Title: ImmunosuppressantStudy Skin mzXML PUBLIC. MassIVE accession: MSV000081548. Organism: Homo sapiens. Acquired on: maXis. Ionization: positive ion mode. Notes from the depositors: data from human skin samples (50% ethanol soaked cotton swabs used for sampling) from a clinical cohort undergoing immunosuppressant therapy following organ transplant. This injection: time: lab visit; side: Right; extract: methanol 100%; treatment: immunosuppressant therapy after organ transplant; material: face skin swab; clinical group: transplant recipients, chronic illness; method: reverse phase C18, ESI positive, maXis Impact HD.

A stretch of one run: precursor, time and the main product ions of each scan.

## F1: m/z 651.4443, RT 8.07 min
651.4427 <999>
649.4282 <154>
395.2038 <97>
505.3480 <85>
197.0780 <81>
477.3568 <78>
463.3453 <74>
97.1060 <71>
184.0756 <70>
396.2060 <63>
455.3689 <61>
491.3336 <60>
213.1140 <60>
211.0942 <56>
175.1001 <46>
393.1822 <44>
427.3520 <41>
165.0913 <40>
125.0958 <39>
437.3357 <39>
464.3546 <39>
377.2175 <38>
374.2259 <37>
489.3209 <34>
161.0985 <33>
337.1625 <33>
288.1445 <32>
399.3192 <32>

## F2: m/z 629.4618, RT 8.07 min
355.0680 <999>
223.0649 <571>
299.0618 <521>
373.2210 <354>
225.0456 <322>
357.0663 <320>
371.0995 <314>
224.0622 <306>
213.1122 <300>
227.1288 <280>
157.0887 <272>
356.0696 <262>
313.2715 <260>
355.2098 <254>
359.0315 <248>
303.0220 <246>
175.0979 <238>
611.4473 <236>
469.3491 <182>
227.0255 <174>
361.0281 <174>
425.3431 <174>
189.1110 <170>
167.0550 <168>
195.1015 <162>
612.4540 <150>
143.1072 <146>
300.0631 <142>

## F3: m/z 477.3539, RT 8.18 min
477.3568 <999>
475.4166 <110>
145.1000 <83>
475.3549 <79>
179.1149 <74>
107.0906 <69>
235.1341 <66>
189.0900 <64>
228.1421 <64>
193.0594 <62>
278.2254 <62>
149.1379 <60>
181.0851 <57>
93.0681 <55>
105.0715 <53>
171.0132 <53>
221.1489 <53>
189.1667 <52>
213.1380 <52>
459.3474 <52>
474.3503 <50>
163.0758 <45>
225.0445 <40>
415.3219 <36>

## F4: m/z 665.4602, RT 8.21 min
665.4587 <999>
409.2207 <168>
663.4615 <136>
184.0741 <123>
505.3496 <96>
211.0940 <81>
477.3526 <79>
495.2670 <75>
439.2034 <46>
227.1293 <42>
456.3795 <38>
551.3270 <38>
455.3706 <38>
485.3846 <30>
506.3547 <28>
552.3314 <27>
233.1703 <25>
607.3847 <25>
496.2677 <24>
143.1077 <24>
478.3587 <23>
183.1026 <22>
351.2164 <22>
189.1098 <22>
171.1009 <22>
483.3734 <21>
125.0972 <20>
239.2355 <20>

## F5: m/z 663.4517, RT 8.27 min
663.4532 <999>
495.2693 <781>
551.3269 <599>
439.2024 <470>
661.4672 <394>
407.2120 <315>
409.2180 <305>
184.0733 <292>
313.2751 <292>
496.2706 <266>
353.1933 <260>
607.3890 <260>
626.4708 <195>
552.3274 <187>
137.0743 <184>
505.3454 <181>
189.1119 <179>
477.3521 <174>
599.4255 <166>
625.4673 <134>
307.1904 <129>
314.2805 <129>
370.2257 <129>
277.1798 <126>
227.1284 <124>
319.2287 <124>
107.0843 <121>
388.2385 <121>

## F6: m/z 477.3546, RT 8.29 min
477.3532 <999>
362.1977 <98>
306.1380 <71>
249.0659 <65>
209.1647 <45>
93.0680 <44>
189.0405 <44>
361.1884 <44>
173.1342 <42>
250.0735 <40>
302.2571 <40>
136.0880 <38>
159.1110 <37>
123.0821 <36>
137.1428 <36>
149.1311 <36>
174.1419 <36>
241.2005 <36>
231.2263 <35>
233.0802 <35>
319.2785 <35>
111.0796 <33>
130.0627 <33>
164.1534 <33>
125.0971 <30>
305.1301 <29>
291.0818 <28>
418.2533 <26>

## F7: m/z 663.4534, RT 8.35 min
663.4434 <999>
495.2633 <710>
439.2031 <380>
661.4600 <341>
551.3273 <287>
496.2669 <257>
184.0737 <249>
607.3918 <204>
277.1388 <167>
211.0924 <152>
475.3318 <141>
505.3454 <141>
199.1109 <133>
552.3372 <133>
660.4818 <133>
377.2170 <131>
141.1309 <129>
383.1428 <122>
209.0791 <118>
357.2109 <118>
661.9465 <118>
660.3927 <114>
407.2023 <109>
227.1267 <105>
351.2117 <92>
329.2184 <90>
440.2025 <90>
608.3937 <90>

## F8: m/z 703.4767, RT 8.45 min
703.4760 <999>
249.1102 <338>
227.1290 <238>
383.2060 <218>
701.4799 <213>
447.2348 <184>
497.3828 <168>
213.1135 <143>
189.1148 <134>
163.0760 <132>
533.3774 <107>
543.3690 <97>
175.0972 <95>
544.3695 <93>
165.0926 <88>
197.0755 <79>
419.1553 <79>
517.3515 <79>
385.1943 <77>
344.2332 <73>
403.2495 <73>
287.1177 <71>
225.1145 <70>
512.0033 <70>
157.1021 <66>
223.1315 <66>
477.3555 <66>
273.1498 <64>

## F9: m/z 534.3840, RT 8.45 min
534.3831 <999>
249.1088 <121>
282.2913 <83>
223.0929 <69>
279.1595 <60>
101.0734 <53>
532.4468 <51>
133.0859 <50>
113.0639 <49>
282.2685 <49>
415.3956 <49>
315.1537 <47>
477.3654 <47>
81.0783 <46>
107.0823 <46>
115.0626 <46>
151.1124 <46>
111.0482 <44>
179.0669 <44>
260.1722 <44>
278.1489 <44>
531.3853 <44>
249.1486 <43>
363.1703 <41>
280.2638 <37>
223.1286 <36>
477.2098 <34>
489.3970 <33>

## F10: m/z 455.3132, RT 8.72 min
455.3113 <999>
127.0754 <98>
329.1692 <84>
123.0413 <76>
215.1985 <74>
270.3169 <74>
315.1563 <74>
136.1230 <72>
173.1134 <72>
279.1695 <72>
235.1005 <68>
93.0643 <66>
173.0741 <66>
211.1049 <66>
195.0929 <64>
263.0874 <64>
158.8719 <62>
209.0843 <60>
330.1802 <60>
338.3036 <58>
453.2759 <52>
135.1177 <50>

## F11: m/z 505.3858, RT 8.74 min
505.3854 <999>
171.1387 <108>
503.3329 <66>
123.0822 <50>
181.0925 <48>
417.1874 <48>
191.1355 <47>
284.1760 <46>
503.3726 <46>
231.2143 <43>
291.1608 <43>
333.2016 <41>
403.3204 <41>
255.2223 <34>
459.2354 <30>

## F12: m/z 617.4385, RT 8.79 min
617.4376 <999>
333.1673 <127>
615.4268 <80>
335.1855 <59>
331.1514 <56>
309.2132 <37>
135.1212 <36>
334.1757 <36>
413.9739 <35>
615.5569 <35>
361.2346 <33>
410.3551 <31>
211.0943 <30>
461.3523 <27>
614.4539 <27>
111.0812 <27>
224.1234 <25>
558.0180 <24>
155.0696 <23>
208.0806 <23>
253.2044 <23>
419.3178 <23>
191.1935 <22>
477.9934 <22>
119.0876 <21>
143.0587 <21>
469.3576 <21>
172.9926 <21>

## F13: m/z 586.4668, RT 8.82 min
317.1740 <999>
586.4725 <816>
411.3607 <330>
117.0948 <282>
383.3544 <241>
111.0797 <224>
135.0818 <207>
233.0805 <207>
317.1427 <204>
303.1548 <197>
318.1739 <194>
313.1998 <180>
277.1421 <167>
415.3106 <163>
412.3628 <160>
414.3777 <146>
563.3754 <146>
533.4566 <139>
447.2967 <133>
128.0764 <129>
197.0925 <129>
235.0925 <129>
293.1012 <129>
584.4441 <129>
115.0783 <126>
394.3605 <126>
125.0995 <122>
179.1470 <122>

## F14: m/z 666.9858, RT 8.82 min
173.1538 <999>
663.4695 <774>
115.1135 <693>
221.1187 <587>
199.1688 <512>
227.2029 <512>
117.0933 <468>
664.4739 <443>
387.2702 <425>
203.1094 <406>
174.1572 <400>
429.2815 <368>
295.1546 <350>
375.2211 <350>
223.1364 <325>
311.2209 <325>
149.0996 <319>
179.1086 <306>
278.1491 <293>
377.2266 <287>
664.5516 <281>
315.1631 <275>
445.3134 <275>
145.0904 <269>
279.1599 <262>
216.1695 <256>
621.4120 <256>
85.0639 <250>

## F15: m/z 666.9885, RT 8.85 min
233.1746 <999>
173.1538 <949>
115.1134 <892>
185.1536 <710>
665.4744 <677>
359.2281 <619>
133.1024 <528>
117.0921 <520>
151.1107 <503>
663.4839 <446>
289.2372 <429>
145.0966 <413>
231.1965 <413>
249.1517 <405>
95.0878 <396>
141.0934 <380>
249.1140 <380>
447.2865 <380>
503.3596 <380>
227.1286 <371>
317.2074 <371>
389.2437 <371>
341.2100 <363>
277.1427 <355>
387.2758 <355>
185.1337 <347>
221.1162 <347>
255.1153 <347>

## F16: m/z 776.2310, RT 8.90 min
355.0695 <999>
223.0634 <472>
359.0271 <451>
299.0629 <393>
371.0993 <297>
357.0656 <250>
225.0466 <233>
373.0817 <231>
773.5209 <199>
281.0509 <160>
167.0560 <154>
429.0872 <154>
285.0105 <150>
341.0165 <139>
431.0885 <133>
773.5590 <132>
608.4195 <125>
629.4144 <125>
356.0684 <122>
361.0272 <121>
360.0284 <118>
298.0855 <108>
224.0497 <104>
300.0688 <99>
287.0056 <97>
415.0368 <96>
227.1991 <93>
504.1151 <93>

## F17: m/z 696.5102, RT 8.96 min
173.1543 <999>
231.1983 <747>
174.1594 <663>
415.2085 <541>
139.0763 <503>
123.0829 <473>
161.0966 <465>
115.1133 <442>
401.2274 <442>
133.1055 <427>
209.1165 <427>
261.1496 <420>
693.4724 <420>
371.2363 <412>
107.0852 <397>
387.2302 <397>
125.0987 <389>
231.1750 <389>
485.3452 <389>
693.5223 <381>
197.1201 <374>
377.1903 <366>
311.2967 <359>
339.1936 <359>
359.2204 <351>
149.0947 <343>
352.2602 <343>
429.2848 <343>

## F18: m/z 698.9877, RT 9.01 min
698.9879 <999>
115.1118 <347>
173.1566 <295>
418.2297 <217>
231.1919 <199>
443.2411 <185>
167.1030 <173>
417.2242 <173>
233.1606 <159>
337.1319 <159>
117.0945 <150>
427.3058 <147>
221.1193 <141>
697.4821 <141>
445.2679 <139>
631.5132 <139>
259.1358 <133>
359.2167 <133>
195.0996 <130>
221.1518 <130>
289.1061 <130>
369.1945 <130>
174.1525 <127>
377.2375 <127>
543.3928 <127>
236.1704 <124>
95.0885 <121>
113.0717 <121>

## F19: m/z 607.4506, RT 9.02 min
607.4533 <999>
605.4368 <393>
225.1875 <328>
307.1858 <328>
117.0930 <153>
389.2464 <134>
157.1264 <132>
279.1562 <127>
604.4283 <118>
179.1069 <106>
193.1922 <104>
307.1448 <104>
195.1040 <102>
227.1315 <97>
123.0270 <95>
527.3610 <95>
322.2032 <92>
186.1196 <90>
197.0807 <90>
291.2017 <90>
134.1022 <86>
161.1241 <86>
245.1663 <86>
255.1314 <86>
252.0963 <81>
123.0449 <79>
165.1271 <79>
233.1089 <79>

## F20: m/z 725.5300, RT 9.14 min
173.1550 <999>
723.5605 <497>
174.1600 <374>
371.2340 <374>
231.1964 <312>
725.5264 <299>
415.2107 <269>
387.2724 <255>
723.4484 <255>
473.2866 <251>
109.1031 <229>
221.1076 <224>
262.2368 <224>
232.2058 <220>
407.2939 <220>
116.1190 <211>
722.5449 <207>
243.1781 <202>
233.1752 <198>
385.2391 <198>
175.1098 <194>
187.1481 <194>
469.3003 <194>
115.1130 <185>
117.0929 <185>
175.1345 <185>
207.1389 <180>
545.3709 <180>

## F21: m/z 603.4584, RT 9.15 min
319.1893 <999>
603.4580 <320>
320.1914 <161>
601.4468 <124>
601.5249 <115>
209.0736 <70>
317.1735 <64>
345.2011 <64>
191.1798 <60>
237.0804 <60>
240.2461 <57>
347.2233 <55>
97.0286 <51>
280.9393 <51>
199.1724 <49>
413.3771 <49>
229.1148 <48>
279.1564 <48>
601.8340 <48>
187.0991 <46>
438.1776 <46>
139.0780 <45>
411.3289 <44>
109.0657 <42>
167.1138 <42>
123.0425 <41>
255.2258 <40>
313.2722 <40>

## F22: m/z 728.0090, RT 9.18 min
728.0081 <999>
445.2574 <353>
725.5964 <325>
262.2528 <300>
473.2898 <281>
173.1500 <183>
429.2804 <177>
589.4391 <173>
359.2237 <170>
391.2421 <167>
533.4059 <164>
235.1290 <161>
417.2280 <161>
420.2394 <161>
615.4702 <158>
418.2257 <139>
419.2458 <139>
133.0837 <136>
471.2813 <136>
261.1077 <132>
311.1749 <132>
547.5262 <132>
725.5236 <132>
185.1358 <123>
251.1485 <123>
167.0904 <117>
393.1825 <117>
707.1413 <117>

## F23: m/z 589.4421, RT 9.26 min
589.4400 <999>
587.5441 <194>
587.4352 <140>
303.1932 <107>
249.1075 <103>
305.1758 <87>
349.1540 <87>
287.1595 <79>
237.1970 <77>
343.1740 <73>
195.9758 <69>
139.0757 <67>
335.2408 <67>
183.1756 <65>
219.0927 <65>
233.1201 <65>
279.1410 <65>
284.1461 <65>
316.1948 <65>
395.3658 <65>
105.0724 <63>
169.0291 <63>
256.9702 <63>
311.1402 <63>
459.1576 <63>
585.1359 <63>
94.0737 <61>
95.0827 <61>

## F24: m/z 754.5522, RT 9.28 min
227.1996 <999>
173.1529 <859>
255.2304 <693>
241.2168 <521>
751.6031 <424>
411.3634 <398>
231.1977 <376>
754.5416 <333>
117.0904 <301>
228.1900 <301>
235.1330 <290>
752.5314 <285>
175.1297 <279>
469.2933 <274>
115.1142 <263>
481.3271 <263>
752.5958 <258>
417.2307 <252>
469.2513 <252>
287.1890 <247>
233.1557 <236>
289.2343 <236>
330.2207 <215>
429.2814 <215>
153.1242 <210>
99.0465 <199>
233.1767 <199>
361.2465 <193>

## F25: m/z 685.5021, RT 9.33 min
401.2300 <999>
685.4995 <757>
683.4862 <260>
402.2354 <240>
682.5262 <171>
135.0794 <102>
255.2295 <96>
683.5337 <96>
297.1688 <95>
375.1796 <95>
429.0832 <93>
237.1101 <91>
317.1761 <91>
359.0279 <91>
187.1507 <89>
403.2383 <89>
309.2758 <84>
239.0873 <82>
429.2655 <80>
127.0844 <75>
377.2300 <75>
291.1531 <71>
409.2405 <71>
430.2754 <71>
120.0959 <69>
147.1316 <69>
125.0631 <67>
341.0173 <67>

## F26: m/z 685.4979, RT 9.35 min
401.2286 <999>
685.4976 <557>
402.2322 <216>
682.5309 <154>
683.4906 <137>
683.5311 <116>
319.1899 <103>
317.1697 <102>
359.0276 <99>
403.2346 <97>
399.2205 <91>
309.2733 <84>
377.2297 <81>
404.2491 <76>
151.1541 <73>
382.1924 <71>
671.4766 <65>
219.2106 <64>
241.1606 <62>
177.1323 <59>
375.1473 <59>
233.0684 <58>
400.2145 <58>
533.4176 <58>
237.1846 <56>
347.2438 <56>
681.5691 <56>
217.1536 <55>

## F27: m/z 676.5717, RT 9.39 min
253.2171 <999>
361.2363 <386>
673.5031 <379>
674.4979 <339>
362.2389 <301>
391.2459 <279>
281.2477 <274>
223.1314 <271>
282.2513 <222>
283.2585 <184>
389.2293 <164>
254.2209 <162>
109.0636 <152>
113.0614 <142>
153.0921 <132>
363.2091 <132>
235.1259 <130>
185.1564 <120>
181.0843 <117>
261.2592 <110>
107.0988 <105>
220.2082 <105>
377.2265 <105>
551.3275 <105>
191.1824 <102>
291.2154 <102>
265.1134 <95>
81.0712 <92>

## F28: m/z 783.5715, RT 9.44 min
281.2471 <999>
282.2509 <334>
371.2417 <276>
233.1769 <241>
117.0914 <235>
173.1539 <203>
227.1987 <203>
115.1137 <195>
219.2126 <160>
283.2646 <154>
255.2334 <148>
781.5536 <148>
189.0956 <145>
502.2919 <145>
261.2529 <139>
501.2690 <134>
385.1884 <128>
147.8380 <125>
485.2999 <125>
196.0511 <122>
469.2922 <122>
254.2195 <119>
427.3488 <119>
501.3314 <119>
602.4255 <119>
233.9936 <116>
258.0089 <113>
327.2275 <113>

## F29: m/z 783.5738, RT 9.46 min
281.2469 <999>
173.1557 <947>
117.0921 <768>
501.2818 <456>
175.1337 <439>
133.1032 <398>
361.2462 <329>
115.1147 <312>
255.1728 <312>
177.1125 <306>
347.2698 <306>
781.6602 <283>
227.2090 <271>
485.2827 <271>
745.1756 <266>
97.0972 <260>
443.2778 <260>
195.1009 <237>
308.1964 <237>
497.8322 <237>
197.2267 <231>
269.2424 <225>
369.2620 <225>
138.0653 <219>
159.1143 <219>
179.1043 <219>
165.0939 <214>
221.1312 <214>

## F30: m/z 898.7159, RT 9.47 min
255.2313 <999>
898.7172 <239>
227.2006 <216>
256.2343 <170>
283.2657 <138>
241.2175 <129>
133.0860 <127>
284.2722 <76>
299.2659 <75>
257.2456 <67>
865.1074 <60>
177.1106 <59>
283.1654 <59>
300.2671 <59>
827.6369 <58>
228.2099 <55>
799.0760 <55>
895.0770 <55>
583.4219 <54>
197.2303 <52>
213.1846 <52>
483.3068 <52>
895.6422 <52>
290.1493 <51>
311.2964 <51>
896.6431 <51>
158.9648 <47>
299.9014 <47>

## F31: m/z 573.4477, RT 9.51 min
233.1157 <999>
573.4468 <382>
227.1998 <169>
234.1173 <136>
261.1462 <95>
291.1946 <89>
251.1279 <68>
283.2655 <67>
571.4050 <64>
571.5047 <59>
235.1254 <50>
255.2279 <49>
288.1648 <48>
292.2030 <46>
123.0844 <45>
267.1231 <45>
310.1782 <45>
368.2402 <44>
137.1004 <43>
571.8956 <43>
197.0772 <42>
218.8774 <42>
399.2953 <42>
87.0424 <38>
193.1222 <37>
263.1940 <37>
313.1517 <37>
180.1131 <36>

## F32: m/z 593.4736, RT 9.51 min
593.4730 <999>
591.4567 <164>
411.3648 <73>
349.1984 <61>
590.4393 <59>
100.0450 <46>
282.2558 <41>
305.1323 <40>
154.0890 <39>
535.3116 <39>
119.0898 <38>
573.3594 <38>
307.2286 <36>
412.2278 <36>
590.4001 <36>
137.0959 <35>
186.1658 <35>
293.1317 <35>
194.0845 <34>
270.1106 <34>
345.1687 <34>
352.1812 <32>
249.1053 <30>
267.1537 <28>
407.2148 <27>
409.1868 <26>
310.3136 <25>
591.4072 <25>

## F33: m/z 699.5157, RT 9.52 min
699.5134 <999>
361.2350 <142>
697.4887 <101>
309.2761 <100>
401.2263 <85>
402.2380 <63>
697.9745 <59>
281.2454 <58>
119.0898 <49>
385.2381 <48>
277.1733 <47>
179.1113 <46>
383.2112 <46>
95.0807 <45>
137.0936 <45>
676.4238 <44>
196.1234 <43>
347.1988 <42>
149.1336 <40>
255.1314 <40>
282.2457 <40>
362.2406 <40>
371.1982 <38>
417.2567 <38>
193.0805 <37>
249.1455 <37>
696.9738 <37>
137.0563 <36>

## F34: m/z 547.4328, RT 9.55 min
263.1618 <999>
547.4355 <268>
137.0597 <222>
253.2268 <204>
349.1316 <204>
545.4172 <194>
165.0862 <190>
323.1514 <180>
153.0499 <176>
179.1124 <176>
219.0956 <171>
319.1544 <171>
437.2818 <171>
491.2073 <171>
247.1541 <166>
281.1763 <166>
305.1032 <162>
179.0695 <153>
97.0668 <148>
163.0812 <148>
183.1055 <148>
223.9535 <148>
361.1248 <148>
167.9236 <143>
255.1436 <143>
235.9625 <139>
489.4354 <130>
125.0338 <125>

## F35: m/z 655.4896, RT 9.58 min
655.4958 <999>
653.4438 <229>
309.2775 <130>
347.2228 <97>
345.1905 <88>
652.5074 <78>
282.2509 <75>
125.1012 <72>
309.1606 <69>
653.5020 <69>
346.1912 <67>
109.1032 <66>
530.3709 <66>
117.0882 <62>
148.1212 <62>
283.1369 <62>
310.2875 <62>
168.0911 <61>
371.2407 <59>
137.0589 <58>
244.1763 <56>
295.1576 <56>
329.1760 <56>
185.1161 <54>
333.2823 <54>
499.3864 <54>
653.9438 <54>
197.0822 <53>

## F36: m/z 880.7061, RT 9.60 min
281.2483 <999>
253.2150 <224>
880.7023 <166>
267.2299 <162>
282.2524 <162>
301.2722 <75>
219.2105 <70>
133.0874 <61>
283.2547 <51>
879.0815 <49>
121.1015 <43>
213.2254 <43>
245.2259 <41>
249.2275 <41>
263.2360 <40>
95.0866 <38>
135.1204 <38>
268.2348 <36>
239.1468 <35>
877.6597 <34>
308.2630 <32>
205.1278 <31>
878.6070 <31>
115.0863 <31>
169.1941 <31>
333.2085 <31>
410.9394 <31>

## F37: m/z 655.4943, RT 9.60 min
655.4883 <999>
652.5203 <161>
347.2200 <158>
653.5195 <91>
653.4536 <88>
653.9414 <68>
175.1332 <67>
255.2271 <67>
268.9927 <67>
245.1167 <65>
319.2205 <65>
339.3004 <64>
151.1175 <62>
147.1109 <60>
349.1987 <60>
375.2517 <60>
425.1738 <60>
570.3835 <60>
121.1020 <59>
309.2744 <59>
310.2838 <59>
161.0904 <57>
327.1491 <57>
117.0873 <55>
239.2348 <55>
361.2124 <55>
586.3294 <55>
321.2021 <54>

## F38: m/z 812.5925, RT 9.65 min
173.1563 <999>
177.1121 <551>
115.1146 <488>
809.6083 <471>
117.0942 <464>
685.5455 <392>
73.9515 <360>
374.3538 <360>
175.1346 <344>
308.2529 <344>
753.5812 <344>
389.2486 <328>
430.2916 <320>
267.1299 <304>
809.6747 <296>
99.0815 <280>
255.1096 <280>
87.0407 <272>
197.0844 <272>
203.1447 <272>
419.2124 <272>
530.3362 <272>
231.1908 <264>
279.1322 <264>
377.2319 <264>
398.2105 <264>
468.3225 <264>
543.3738 <264>

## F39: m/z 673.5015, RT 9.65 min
673.5007 <999>
671.5242 <189>
671.5683 <151>
283.2648 <144>
353.1848 <123>
671.4821 <118>
389.2298 <116>
297.2278 <111>
145.1026 <107>
227.2020 <97>
585.5510 <97>
175.1283 <95>
363.2155 <95>
267.0857 <92>
435.3648 <92>
309.2782 <90>
333.1693 <90>
359.2178 <90>
614.5695 <90>
635.5212 <90>
209.1135 <88>
329.1544 <88>
123.0913 <85>
129.0498 <85>
306.1551 <85>
331.1537 <85>
109.1095 <83>
283.2141 <83>

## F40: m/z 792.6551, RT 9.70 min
281.2473 <999>
792.6517 <196>
267.2334 <154>
282.2519 <151>
253.2164 <125>
219.2143 <105>
789.5771 <98>
87.0461 <80>
133.0875 <79>
177.1109 <73>
213.1835 <68>
790.5905 <66>
237.2224 <56>
97.1017 <53>
233.0197 <47>
185.1565 <44>
325.2761 <44>
95.0867 <42>
147.1180 <42>
149.0996 <42>
253.1788 <42>
268.2363 <39>
463.3403 <39>
644.4506 <35>
329.3092 <35>
195.1431 <34>
236.1767 <33>
238.1240 <33>

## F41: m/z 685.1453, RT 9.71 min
683.5416 <999>
117.0911 <81>
403.2462 <75>
342.2320 <66>
331.2101 <63>
233.1745 <62>
291.2159 <59>
402.2280 <59>
115.0780 <56>
167.1061 <53>
221.1529 <52>
151.1138 <51>
404.2470 <50>
682.4966 <50>
447.2835 <47>
429.2700 <45>
346.2068 <44>
79.0648 <43>
345.2493 <43>
553.3805 <43>
431.2891 <42>
108.0883 <40>
369.1913 <40>
373.2216 <40>
159.1230 <39>
175.1321 <39>
214.1478 <39>
506.3731 <39>

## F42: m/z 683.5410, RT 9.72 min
683.5420 <999>
87.0443 <71>
233.1716 <70>
319.2248 <55>
255.2331 <53>
256.2364 <49>
291.2151 <49>
505.3359 <47>
681.4619 <46>
681.5206 <46>
495.2674 <41>
313.1988 <39>
234.1754 <37>
165.1280 <36>
175.1302 <36>
215.1430 <36>
115.0756 <34>
447.2939 <33>
622.4165 <33>
117.0928 <32>
670.9812 <30>
255.1521 <30>
329.1718 <30>
467.3052 <30>
244.1696 <28>
389.2527 <28>
327.2335 <28>
380.7493 <28>

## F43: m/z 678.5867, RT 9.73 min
255.2319 <999>
256.2354 <122>
283.2672 <118>
227.2015 <79>
241.2185 <55>
607.3919 <54>
269.2545 <53>
678.5808 <41>
133.0868 <39>
551.3207 <37>
631.3998 <36>
675.5140 <34>
257.2308 <33>
312.2866 <32>
676.5137 <31>

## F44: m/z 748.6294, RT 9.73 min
281.2479 <999>
282.2516 <175>
253.2149 <123>
745.5605 <102>
748.6324 <96>
267.2316 <90>
746.5710 <77>
191.1820 <67>
269.2461 <57>
223.1370 <54>
81.0720 <50>
219.2108 <50>
177.1120 <46>
185.1555 <42>
135.1158 <40>
227.1986 <40>
155.1043 <36>
213.2183 <35>
745.4157 <35>
281.1856 <33>
95.0799 <32>
219.1427 <32>
163.1117 <31>
405.2199 <31>
122.0986 <31>
149.1798 <31>
257.1553 <31>
301.2667 <31>

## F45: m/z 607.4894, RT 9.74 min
607.4891 <999>
605.5114 <148>
211.0964 <111>
283.2659 <105>
605.3937 <77>
605.4474 <61>
231.0903 <58>
237.0681 <58>
529.5083 <55>
223.1317 <53>
458.2489 <52>
309.2741 <50>
483.0059 <50>
197.0886 <49>
228.9731 <49>
107.0844 <47>
209.0757 <47>
323.1406 <47>
412.3694 <47>
438.2067 <47>
505.2789 <47>
179.1031 <46>
219.0956 <46>
377.2717 <46>
124.1251 <44>
183.0650 <44>
387.2859 <44>
393.2618 <44>

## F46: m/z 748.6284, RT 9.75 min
281.2482 <999>
282.2508 <243>
253.2162 <117>
267.2332 <111>
219.2097 <84>
745.5667 <60>
748.6249 <46>
746.5564 <44>
177.1097 <42>
99.0449 <41>
185.1532 <41>
211.0943 <39>
121.1047 <37>
135.1172 <34>
283.2541 <33>
263.2407 <32>
85.1006 <31>
109.1021 <31>
245.2305 <31>

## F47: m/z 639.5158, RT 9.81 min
639.5176 <999>
283.2607 <113>
327.1905 <107>
335.1823 <73>
313.1584 <63>
637.5327 <63>
181.0900 <61>
213.1526 <57>
279.1230 <57>
335.1531 <55>
165.0555 <54>
210.1281 <54>
409.1809 <54>
636.4374 <54>
113.0614 <52>
253.0396 <52>
319.2469 <52>
218.1180 <50>
257.2342 <50>
381.1691 <50>
580.4531 <50>
186.0273 <49>
534.6669 <49>
625.4925 <49>
133.0849 <47>
205.1238 <47>
284.2689 <47>
637.7493 <47>

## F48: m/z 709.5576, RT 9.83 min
709.5576 <999>
401.2280 <292>
361.2327 <139>
282.2515 <83>
707.5676 <82>
281.2472 <73>
205.1202 <65>
209.1202 <60>
297.1664 <60>
707.4383 <56>
279.1587 <53>
207.1394 <50>
455.3333 <50>
254.1146 <47>
309.2803 <47>
325.2216 <41>
141.0940 <39>
275.1646 <39>
283.2520 <39>
147.1231 <38>
199.1498 <38>
241.0987 <38>
131.0412 <37>
138.0817 <37>
228.1451 <37>
293.1849 <37>
421.2610 <37>
587.5176 <37>

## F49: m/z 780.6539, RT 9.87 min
255.2330 <999>
269.2481 <543>
283.2624 <257>
256.2391 <196>
87.0455 <145>
778.5950 <145>
227.1998 <129>
89.0598 <126>
151.1101 <126>
284.2603 <121>
267.1614 <104>
210.1138 <99>
201.1673 <97>
223.0931 <95>
211.9913 <92>
612.4380 <92>
173.9977 <90>
167.0881 <87>
400.0163 <87>
467.3184 <87>
696.4909 <87>
203.1279 <85>
327.2008 <85>
165.1247 <82>
167.0578 <82>
261.1757 <82>
270.2515 <82>
385.2744 <82>

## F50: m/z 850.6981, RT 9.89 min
281.2472 <999>
282.2513 <187>
850.7010 <151>
295.2640 <111>
177.1158 <93>
121.1041 <62>
97.1049 <60>
254.2228 <58>
267.2313 <57>
848.6357 <56>
191.1803 <55>
124.0860 <53>
219.2085 <53>
237.2166 <51>
89.0617 <50>
293.1728 <49>
239.1485 <47>
783.5888 <44>
296.2686 <43>
606.3320 <40>
267.1244 <39>
49.9427 <38>
183.0516 <38>
177.0970 <37>
323.1837 <37>
187.1127 <36>
325.2778 <36>
113.0590 <35>

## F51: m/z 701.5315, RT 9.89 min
701.5342 <999>
698.5658 <239>
699.5640 <168>
389.2284 <130>
284.2583 <118>
283.2636 <106>
281.2478 <105>
207.0994 <86>
271.1263 <82>
175.1320 <81>
554.3694 <81>
361.2066 <79>
361.2375 <77>
505.3349 <76>
698.9555 <74>
191.0641 <72>
646.6921 <70>
331.2165 <69>
300.1493 <67>
525.3481 <67>
157.1097 <65>
216.9285 <65>
273.1632 <64>
487.3289 <64>
493.5360 <64>
117.1053 <62>
177.1190 <62>
397.1694 <62>

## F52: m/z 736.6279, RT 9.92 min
255.2323 <999>
269.2503 <412>
227.2038 <158>
270.2513 <156>
256.2350 <120>
133.0873 <96>
241.2218 <96>
736.6224 <87>
195.9676 <60>
733.5607 <60>
283.2659 <55>
318.8763 <52>
257.2397 <48>
429.2819 <46>
226.9508 <45>
287.0473 <45>
330.1630 <45>
333.1695 <42>
734.5530 <41>
89.0587 <40>
158.0248 <40>
111.1029 <38>
95.0905 <37>
733.7826 <37>
117.0925 <36>
295.1849 <36>
553.4607 <36>
565.3583 <36>
